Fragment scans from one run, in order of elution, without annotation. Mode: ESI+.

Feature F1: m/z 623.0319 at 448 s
mz | 289.930 | 331.944 | 351.952 | 393.963 | 413.971 | 415.966 | 455.983 | 457.979 | 475.990 | 477.986 | 540.004 | 541.008 | 558.015 | 623.032
INTENSITY | 7 | 11 | 8 | 23 | 15 | 14 | 18 | 7 | 21 | 38 | 100 | 12 | 33 | 96

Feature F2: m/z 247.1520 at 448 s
mz | 107.031 | 124.061 | 125.067 | 148.064 | 165.093
INTENSITY | 10 | 100 | 5 | 19 | 7

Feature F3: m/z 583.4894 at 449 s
mz | 109.073 | 119.059 | 121.074 | 145.078 | 147.093 | 159.095 | 171.098 | 309.192 | 354.257 | 558.015 | 580.498 | 581.278 | 581.477 | 583.489
INTENSITY | 1 | 1 | 1 | 1 | 1 | 1 | 1 | 2 | 1 | 1 | 3 | 1 | 14 | 100

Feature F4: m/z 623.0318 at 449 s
mz | 289.931 | 331.944 | 351.952 | 393.963 | 413.971 | 415.966 | 455.983 | 457.977 | 475.989 | 477.985 | 540.004 | 541.006 | 558.015 | 623.032
INTENSITY | 6 | 13 | 7 | 19 | 14 | 14 | 17 | 5 | 22 | 40 | 95 | 11 | 32 | 100

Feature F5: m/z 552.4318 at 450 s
mz | 119.059 | 121.074 | 133.076 | 143.062 | 145.077 | 147.093 | 157.078 | 159.095 | 171.096 | 173.111 | 183.097 | 209.114 | 460.364 | 550.627
INTENSITY | 100 | 69 | 63 | 57 | 92 | 83 | 81 | 94 | 83 | 68 | 67 | 84 | 77 | 69

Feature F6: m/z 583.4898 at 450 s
mz | 95.056 | 119.059 | 157.078 | 175.126 | 177.144 | 307.177 | 309.191 | 354.260 | 355.274 | 558.012 | 580.496 | 581.367 | 581.476 | 583.490
INTENSITY | 1 | 1 | 1 | 1 | 1 | 1 | 1 | 1 | 1 | 1 | 1 | 1 | 12 | 100

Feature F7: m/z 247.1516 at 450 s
mz | 83.029 | 107.032 | 124.061 | 125.064 | 148.064 | 149.066 | 165.094 | 189.095
INTENSITY | 5 | 7 | 100 | 12 | 17 | 4 | 9 | 4

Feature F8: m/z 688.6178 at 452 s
mz | 155.024 | 169.045 | 211.077 | 225.111 | 406.314 | 600.526 | 618.539 | 619.551 | 685.438 | 685.556 | 685.656 | 686.439 | 686.564 | 688.617
INTENSITY | 2 | 2 | 2 | 2 | 3 | 5 | 3 | 3 | 5 | 22 | 2 | 5 | 14 | 100

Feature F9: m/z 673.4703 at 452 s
mz | 337.262 | 338.265 | 395.306 | 396.308 | 475.268 | 670.565 | 670.646 | 671.536 | 673.471
INTENSITY | 100 | 21 | 21 | 7 | 7 | 20 | 9 | 19 | 77

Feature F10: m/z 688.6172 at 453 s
mz | 168.037 | 169.043 | 330.305 | 350.253 | 406.318 | 600.526 | 601.529 | 618.533 | 685.439 | 685.558 | 685.671 | 686.439 | 686.566 | 688.617
INTENSITY | 2 | 3 | 4 | 2 | 2 | 4 | 2 | 2 | 5 | 25 | 2 | 3 | 15 | 100

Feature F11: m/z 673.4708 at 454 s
mz | 197.096 | 279.219 | 337.262 | 338.266 | 395.310 | 396.313 | 475.265 | 476.267 | 669.568 | 670.568 | 671.531 | 671.664 | 673.472
INTENSITY | 5 | 6 | 100 | 16 | 19 | 6 | 20 | 5 | 4 | 21 | 23 | 4 | 77

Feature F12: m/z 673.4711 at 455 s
mz | 279.218 | 290.235 | 337.262 | 338.264 | 394.252 | 395.305 | 475.267 | 669.556 | 670.516 | 670.568 | 670.648 | 671.526 | 671.656 | 673.471
INTENSITY | 8 | 6 | 100 | 21 | 5 | 10 | 21 | 7 | 15 | 22 | 7 | 20 | 6 | 52

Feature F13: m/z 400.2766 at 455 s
mz | 206.098 | 398.284 | 400.275
INTENSITY | 3 | 3 | 100

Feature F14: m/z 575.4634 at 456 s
mz | 83.057 | 181.064 | 269.111 | 319.213 | 320.217 | 515.438 | 517.392 | 572.506 | 572.605 | 573.448 | 573.485 | 573.609 | 575.464
INTENSITY | 3 | 3 | 3 | 54 | 5 | 3 | 2 | 15 | 6 | 16 | 27 | 4 | 100

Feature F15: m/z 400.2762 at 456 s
mz | 398.253 | 400.275
INTENSITY | 3 | 100

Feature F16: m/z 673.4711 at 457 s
mz | 197.095 | 290.236 | 337.261 | 338.267 | 394.256 | 395.306 | 417.223 | 475.273 | 476.271 | 670.510 | 670.572 | 671.521 | 671.640 | 673.476
INTENSITY | 9 | 11 | 100 | 23 | 5 | 8 | 10 | 10 | 7 | 23 | 43 | 30 | 8 | 46

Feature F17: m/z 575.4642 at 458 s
mz | 319.214 | 320.218 | 347.246 | 572.509 | 572.603 | 573.279 | 573.479 | 575.463
INTENSITY | 55 | 11 | 3 | 11 | 4 | 3 | 18 | 100

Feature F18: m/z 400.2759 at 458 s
mz | 120.063 | 398.253 | 400.276
INTENSITY | 3 | 3 | 100

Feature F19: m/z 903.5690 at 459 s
mz | 537.247 | 538.254 | 565.240 | 567.216 | 607.254 | 625.267 | 626.230 | 626.269 | 627.237 | 628.238 | 629.239 | 885.556 | 886.566 | 903.572
INTENSITY | 17 | 51 | 39 | 34 | 22 | 89 | 27 | 48 | 100 | 36 | 21 | 20 | 16 | 93

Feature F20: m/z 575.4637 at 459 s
mz | 319.215 | 320.216 | 572.510 | 572.597 | 573.485 | 573.593 | 575.465
INTENSITY | 59 | 8 | 10 | 4 | 15 | 3 | 100

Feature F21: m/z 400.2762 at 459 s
mz | 362.244 | 400.276
INTENSITY | 3 | 100

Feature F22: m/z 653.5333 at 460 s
mz | 134.072 | 135.078 | 163.053 | 165.106 | 268.251 | 353.256 | 397.289 | 587.463 | 588.463 | 650.497 | 650.541 | 650.648 | 651.524 | 653.533
INTENSITY | 2 | 2 | 2 | 2 | 2 | 2 | 2 | 6 | 2 | 3 | 5 | 2 | 13 | 100

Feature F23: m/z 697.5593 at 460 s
mz | 80.914 | 133.058 | 311.283 | 312.290 | 397.275 | 400.274 | 613.593 | 637.475 | 663.557 | 665.534 | 694.509 | 694.572 | 695.540 | 697.560
INTENSITY | 2 | 2 | 6 | 2 | 2 | 6 | 1 | 3 | 2 | 2 | 2 | 6 | 14 | 100

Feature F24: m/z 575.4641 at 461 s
mz | 121.074 | 133.076 | 317.197 | 319.213 | 320.216 | 535.260 | 572.512 | 572.608 | 573.485 | 573.612 | 575.463
INTENSITY | 2 | 2 | 2 | 43 | 12 | 4 | 11 | 2 | 19 | 5 | 100

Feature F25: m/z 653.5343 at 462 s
mz | 237.093 | 353.261 | 354.253 | 373.184 | 399.306 | 401.255 | 443.332 | 587.464 | 588.464 | 589.470 | 650.529 | 650.583 | 651.548 | 653.530
INTENSITY | 1 | 2 | 1 | 1 | 1 | 1 | 1 | 11 | 2 | 2 | 4 | 2 | 9 | 100

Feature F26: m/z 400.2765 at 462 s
mz | 399.301 | 400.276
INTENSITY | 74 | 100

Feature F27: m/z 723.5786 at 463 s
mz | 104.034 | 105.041 | 468.318 | 469.333 | 587.457 | 600.526 | 663.490 | 685.433 | 720.583 | 720.638 | 721.499 | 721.562 | 721.627 | 723.578
INTENSITY | 2 | 3 | 2 | 2 | 2 | 4 | 3 | 2 | 3 | 2 | 3 | 7 | 6 | 100

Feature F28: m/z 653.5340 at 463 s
mz | 116.043 | 177.133 | 353.261 | 372.324 | 566.287 | 587.464 | 588.461 | 589.483 | 614.516 | 650.539 | 651.348 | 651.408 | 651.517 | 653.533
INTENSITY | 1 | 1 | 2 | 1 | 1 | 4 | 2 | 2 | 2 | 3 | 1 | 1 | 8 | 100

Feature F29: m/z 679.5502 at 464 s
mz | 255.215 | 403.240 | 424.293 | 425.291 | 441.316 | 593.276 | 594.305 | 635.281 | 636.290 | 676.533 | 676.604 | 677.530 | 677.666 | 679.549
INTENSITY | 2 | 3 | 2 | 1 | 1 | 3 | 1 | 2 | 2 | 3 | 3 | 18 | 1 | 100

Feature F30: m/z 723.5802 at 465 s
mz | 104.034 | 105.042 | 587.464 | 600.527 | 602.532 | 663.500 | 683.431 | 685.437 | 720.566 | 720.628 | 721.501 | 721.562 | 721.637 | 723.580
INTENSITY | 2 | 5 | 1 | 2 | 2 | 1 | 2 | 4 | 2 | 1 | 5 | 5 | 5 | 100

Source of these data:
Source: Moorena bouillonii
Acquired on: impact HD
Shrimp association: shrimp
Extract: dichloromethane-methanol (2:1)
Setting: Papua New Guinea
Latitude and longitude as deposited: 10.55 S, 151.04 E
Material: cyanobacterial biomass
Study: Moorena bouillonii extracts
MassIVE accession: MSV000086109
